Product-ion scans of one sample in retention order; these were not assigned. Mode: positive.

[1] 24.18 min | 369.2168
strong (>30%): 333.240
medium (5-30%): 369.218
weak (<5%): 122.005 232.794 248.736

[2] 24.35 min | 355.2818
strong (>30%): 355.282
medium (5-30%): 216.906 291.232
weak (<5%): 67.906 67.999 68.038 75.881 123.001 324.978

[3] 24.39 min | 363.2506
strong (>30%): 363.251
weak (<5%): 79.948 149.966 165.054

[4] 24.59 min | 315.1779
strong (>30%): 315.178
medium (5-30%): 58.042 167.023 243.992 265.216 273.968 296.298 307.755
weak (<5%): 60.027 84.912 112.118 130.943

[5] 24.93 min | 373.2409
strong (>30%): 67.054 83.086 95.086 119.086 155.105 160.980 217.195 220.963 235.205 335.255

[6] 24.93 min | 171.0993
strong (>30%): 171.099
medium (5-30%): 55.055 69.070 83.086 89.071 93.070 97.065 97.101 107.086 111.081 125.096 135.117 153.128 154.087

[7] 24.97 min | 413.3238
strong (>30%): 413.324
weak (<5%): 121.959 152.843 167.890 172.053 173.022 195.831

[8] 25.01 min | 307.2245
strong (>30%): 307.225
medium (5-30%): 95.086 149.025 149.854 275.200
weak (<5%): 151.834

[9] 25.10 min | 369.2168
strong (>30%): 333.240 369.218
medium (5-30%): 134.120 172.164 196.231 207.099 213.987 299.005 305.247

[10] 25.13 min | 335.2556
strong (>30%): 335.256
medium (5-30%): 56.934 99.119 113.029 149.024 157.010 215.870 247.984

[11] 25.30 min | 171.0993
strong (>30%): 171.100
medium (5-30%): 55.055 69.070 83.086 93.070 97.101 111.080 125.096 138.890 153.091 154.086
weak (<5%): 91.114 94.075 113.136

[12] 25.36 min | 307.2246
strong (>30%): 307.226
medium (5-30%): 97.090 201.081 217.264 217.275 302.205

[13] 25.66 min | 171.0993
strong (>30%): 171.099
medium (5-30%): 57.034 69.070 83.086 88.878 90.987 111.044 125.060 125.096 125.133
weak (<5%): 89.071 97.059

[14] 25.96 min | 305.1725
strong (>30%): 177.128 305.173
medium (5-30%): 61.020 64.067 100.039 125.963 175.069 246.048 273.185

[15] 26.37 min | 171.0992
strong (>30%): 171.099
medium (5-30%): 69.070 73.883 83.086 83.953 93.070 98.891 99.920 111.081 117.972 123.111 125.096 154.086 159.828

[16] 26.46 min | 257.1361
strong (>30%): 257.137
medium (5-30%): 50.939 91.024 128.825 137.088 154.904 170.006 195.925 217.830 232.070

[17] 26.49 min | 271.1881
strong (>30%): 271.188
weak (<5%): 60.044 61.091 106.042 247.850

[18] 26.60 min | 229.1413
strong (>30%): 229.142
medium (5-30%): 81.070 91.913 95.086 181.173 215.164
weak (<5%): 83.012

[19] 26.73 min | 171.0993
strong (>30%): 171.099
medium (5-30%): 69.070 83.086 89.071 111.081 153.091 153.128 154.087

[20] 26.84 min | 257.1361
strong (>30%): 257.136
medium (5-30%): 131.950
weak (<5%): 55.082 70.035 91.115 95.048 101.889 101.920 106.969 149.993

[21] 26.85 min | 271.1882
strong (>30%): 271.188
weak (<5%): 62.980 95.008 130.881 171.063 176.110 197.069 222.045 252.869

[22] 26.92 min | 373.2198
strong (>30%): 373.219
medium (5-30%): 196.801 256.970 318.772
weak (<5%): 61.993 75.061 197.127 246.843

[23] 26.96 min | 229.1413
strong (>30%): 229.142
medium (5-30%): 50.911 95.086 98.929 133.102 157.906 166.167 179.107 183.014 186.783 215.128 216.121

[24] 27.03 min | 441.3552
strong (>30%): 441.355
medium (5-30%): 159.066 219.002 315.157 356.829 381.297
weak (<5%): 123.882 128.130 135.040 149.016 155.064

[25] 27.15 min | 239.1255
strong (>30%): 239.126
medium (5-30%): 112.841 124.932 148.817 159.883 185.077

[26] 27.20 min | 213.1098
strong (>30%): 213.110
medium (5-30%): 50.904 61.924 78.112 168.083

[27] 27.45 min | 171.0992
strong (>30%): 171.099
medium (5-30%): 69.070 83.086 89.071 93.070 97.065 139.112 149.987 153.091

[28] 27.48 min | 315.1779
strong (>30%): 315.178
medium (5-30%): 215.128
weak (<5%): 52.900 62.005 79.002

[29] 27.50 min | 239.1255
strong (>30%): 239.126
medium (5-30%): 113.101 117.072 124.078 135.144 136.848 183.197

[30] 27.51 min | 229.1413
strong (>30%): 229.142
medium (5-30%): 66.040 83.086 108.044 109.101 151.112 215.128 215.164
weak (<5%): 155.166

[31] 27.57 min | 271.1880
strong (>30%): 271.188
weak (<5%): 70.904 94.957 121.915 123.983 184.858 220.829 240.898

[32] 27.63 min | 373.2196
strong (>30%): 373.220
weak (<5%): 54.007 59.967 100.103 146.029 201.032 331.382

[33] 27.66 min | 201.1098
strong (>30%): 201.110
medium (5-30%): 53.004 77.055 81.070 95.086 123.117 144.879 151.076 154.885 189.090

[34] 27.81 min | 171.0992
strong (>30%): 171.099
medium (5-30%): 53.986 69.070 83.086 95.013 111.044 111.080 125.097 135.117 153.091

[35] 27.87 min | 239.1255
strong (>30%): 239.125
medium (5-30%): 55.982 70.046 83.119 110.076 235.746

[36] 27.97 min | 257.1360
strong (>30%): 257.136
medium (5-30%): 114.990 134.970 172.046

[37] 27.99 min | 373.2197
strong (>30%): 373.220
medium (5-30%): 218.096
weak (<5%): 74.952 86.972 170.014 315.337

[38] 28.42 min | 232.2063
strong (>30%): 232.206
medium (5-30%): 54.007 58.027 61.000 81.015 91.113 163.211 174.958 185.107 185.155 219.252

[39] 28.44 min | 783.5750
strong (>30%): 393.298 413.266
medium (5-30%): 202.217 369.339
weak (<5%): 56.915 56.972 63.058

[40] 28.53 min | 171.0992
strong (>30%): 171.099
medium (5-30%): 69.070 76.909 83.086 85.907 109.102 111.044 111.081 125.096 127.136 144.043 153.091 154.086 156.817

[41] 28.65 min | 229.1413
strong (>30%): 229.142
medium (5-30%): 60.034 67.033 91.954 116.092 151.148 168.094 179.107 214.936 215.164

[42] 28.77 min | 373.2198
strong (>30%): 373.220
weak (<5%): 73.927 93.911 170.007

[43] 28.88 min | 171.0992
strong (>30%): 171.099
medium (5-30%): 63.048 64.011 83.086 97.065 125.132 151.094
weak (<5%): 88.956

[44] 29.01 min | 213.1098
strong (>30%): 213.110
medium (5-30%): 52.927 153.091 197.815

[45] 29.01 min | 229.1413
strong (>30%): 229.142
medium (5-30%): 79.100 95.086 143.137 215.165

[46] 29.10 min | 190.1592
strong (>30%): 190.159
medium (5-30%): 52.022 68.000 95.086 112.003 149.024

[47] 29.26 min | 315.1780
strong (>30%): 315.178
medium (5-30%): 216.770
weak (<5%): 94.057 95.066 110.928 133.994 248.011

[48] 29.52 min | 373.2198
strong (>30%): 373.220
weak (<5%): 149.964 220.826

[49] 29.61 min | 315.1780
strong (>30%): 315.178
medium (5-30%): 218.096 218.107
weak (<5%): 52.022 75.104 129.043 177.200 252.090

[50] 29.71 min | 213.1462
strong (>30%): 213.146
weak (<5%): 59.973 62.017 127.977 133.857 163.166 166.188 170.016 210.871

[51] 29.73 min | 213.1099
strong (>30%): 213.110
medium (5-30%): 56.029 139.852

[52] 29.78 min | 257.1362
strong (>30%): 257.136
medium (5-30%): 142.871 220.770

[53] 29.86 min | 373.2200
strong (>30%): 373.220
weak (<5%): 52.962 57.009 67.045 242.073 281.996 357.921

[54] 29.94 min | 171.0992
strong (>30%): 171.099
medium (5-30%): 69.070 83.085 89.071 111.080 119.927 153.091 154.087
weak (<5%): 82.092

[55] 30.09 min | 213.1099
strong (>30%): 213.110
medium (5-30%): 51.434 54.717 58.559 63.222 70.125 76.254 84.504 90.430 99.759 102.314 135.135

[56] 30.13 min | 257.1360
strong (>30%): 257.136
medium (5-30%): 143.137
weak (<5%): 62.050 85.895 127.837

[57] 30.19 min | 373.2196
strong (>30%): 373.220
weak (<5%): 77.942

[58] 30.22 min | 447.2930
strong (>30%): 447.293
medium (5-30%): 55.914 84.089 88.964 144.988 149.024 163.861 164.812 217.259 217.270 219.931 318.137

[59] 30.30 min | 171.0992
strong (>30%): 171.099
medium (5-30%): 69.070 81.907 83.086 89.071 93.070 107.086 111.080 125.097 154.087
weak (<5%): 70.012 92.060 153.128 153.872

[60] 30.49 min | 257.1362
strong (>30%): 257.136
medium (5-30%): 70.949 120.064 127.061 135.916

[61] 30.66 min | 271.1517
strong (>30%): 271.153
medium (5-30%): 52.904 57.070 68.904 103.075 126.110

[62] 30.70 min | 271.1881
strong (>30%): 271.188
weak (<5%): 50.905 53.893 71.086 117.091 143.971 218.246 251.787

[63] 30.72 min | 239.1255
strong (>30%): 239.126
medium (5-30%): 157.189 181.218 221.814

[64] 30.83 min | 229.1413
strong (>30%): 229.142
medium (5-30%): 95.086 108.045 112.978 179.145 215.164
weak (<5%): 71.001 87.917 90.022 95.100 155.003 186.973 215.128

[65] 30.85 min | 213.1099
strong (>30%): 213.110
medium (5-30%): 176.214 193.866

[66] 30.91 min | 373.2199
strong (>30%): 373.220
weak (<5%): 108.845 108.997 135.037 142.917 186.054 242.970 257.068 295.100 299.032 313.286 327.725 349.954 362.315

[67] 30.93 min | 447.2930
strong (>30%): 447.293
medium (5-30%): 217.259
weak (<5%): 50.895 81.088 85.975 126.029 293.359

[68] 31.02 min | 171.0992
strong (>30%): 171.099
medium (5-30%): 69.070 93.070 116.910 153.091
weak (<5%): 52.952 55.055 74.105 89.071 125.096

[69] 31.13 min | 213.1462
strong (>30%): 213.146
medium (5-30%): 83.086 110.053 124.047 144.114 149.913
weak (<5%): 66.958

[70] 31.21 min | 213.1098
strong (>30%): 213.110
medium (5-30%): 52.035 70.060 133.100 135.117 169.025

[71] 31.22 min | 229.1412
strong (>30%): 229.142
medium (5-30%): 71.964 133.102 190.002 192.891 207.810 208.142 211.001

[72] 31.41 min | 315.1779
strong (>30%): 315.178
medium (5-30%): 215.784 215.797
weak (<5%): 108.846 115.126 154.856 162.203

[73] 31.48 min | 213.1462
strong (>30%): 213.146
weak (<5%): 113.105 133.106 150.005

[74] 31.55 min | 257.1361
strong (>30%): 257.136
medium (5-30%): 70.894 82.050 162.163

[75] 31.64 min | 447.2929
strong (>30%): 447.293
medium (5-30%): 149.024 248.227 311.890

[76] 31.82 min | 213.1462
strong (>30%): 213.146
medium (5-30%): 99.418
weak (<5%): 60.788 69.589 71.829 78.323 80.345 83.703 93.797 100.453 105.290 109.781 135.621 178.386

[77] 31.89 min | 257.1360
strong (>30%): 257.136
medium (5-30%): 59.617 70.304 84.398 86.257 216.507
weak (<5%): 72.734 74.497 106.706

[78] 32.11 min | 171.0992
strong (>30%): 171.099
medium (5-30%): 55.055 69.070 111.081 153.091 154.087

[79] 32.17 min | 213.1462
strong (>30%): 213.146
medium (5-30%): 50.053 58.016 68.932 71.079 96.893 128.068 134.839 187.925 204.999

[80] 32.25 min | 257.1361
strong (>30%): 257.137
medium (5-30%): 128.147

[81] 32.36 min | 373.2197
strong (>30%): 373.220
weak (<5%): 54.038 113.066 266.999 272.908 300.159 316.657

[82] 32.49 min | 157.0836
strong (>30%): 157.084
medium (5-30%): 50.982 60.916 69.070 70.902 97.101 112.117 121.102 138.954 139.076 139.173

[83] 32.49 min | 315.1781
strong (>30%): 315.178
medium (5-30%): 217.842
weak (<5%): 76.036 101.891 130.908 132.947 137.004 145.040 171.796 173.999 181.079 190.980 191.117 287.313

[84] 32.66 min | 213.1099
strong (>30%): 213.110
medium (5-30%): 59.102 98.715 121.856 126.402 168.312

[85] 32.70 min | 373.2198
strong (>30%): 373.220
weak (<5%): 147.833 195.023 210.915 232.134 287.303

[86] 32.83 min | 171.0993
strong (>30%): 171.099
medium (5-30%): 69.070 83.086 89.071 111.044 111.081 125.096 143.042 153.091 154.087
weak (<5%): 97.102

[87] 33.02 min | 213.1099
strong (>30%): 213.110
medium (5-30%): 50.906 53.964 170.888 189.906

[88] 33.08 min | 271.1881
strong (>30%): 271.188
weak (<5%): 63.064 91.925

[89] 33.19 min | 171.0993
strong (>30%): 171.099
medium (5-30%): 55.055 69.070 83.086 89.071 107.086 111.044 125.096 153.091 153.128 154.087
weak (<5%): 93.070 129.128 135.109

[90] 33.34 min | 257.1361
strong (>30%): 257.136
medium (5-30%): 53.050 71.033 95.878 201.827

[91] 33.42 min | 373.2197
strong (>30%): 373.220
medium (5-30%): 128.922
weak (<5%): 61.893 70.985 79.892

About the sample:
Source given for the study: environmental samples
Run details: material: algae extract 45% in marine DOM; method: laboratory 24; extract: PPL solid-phase extraction
Project: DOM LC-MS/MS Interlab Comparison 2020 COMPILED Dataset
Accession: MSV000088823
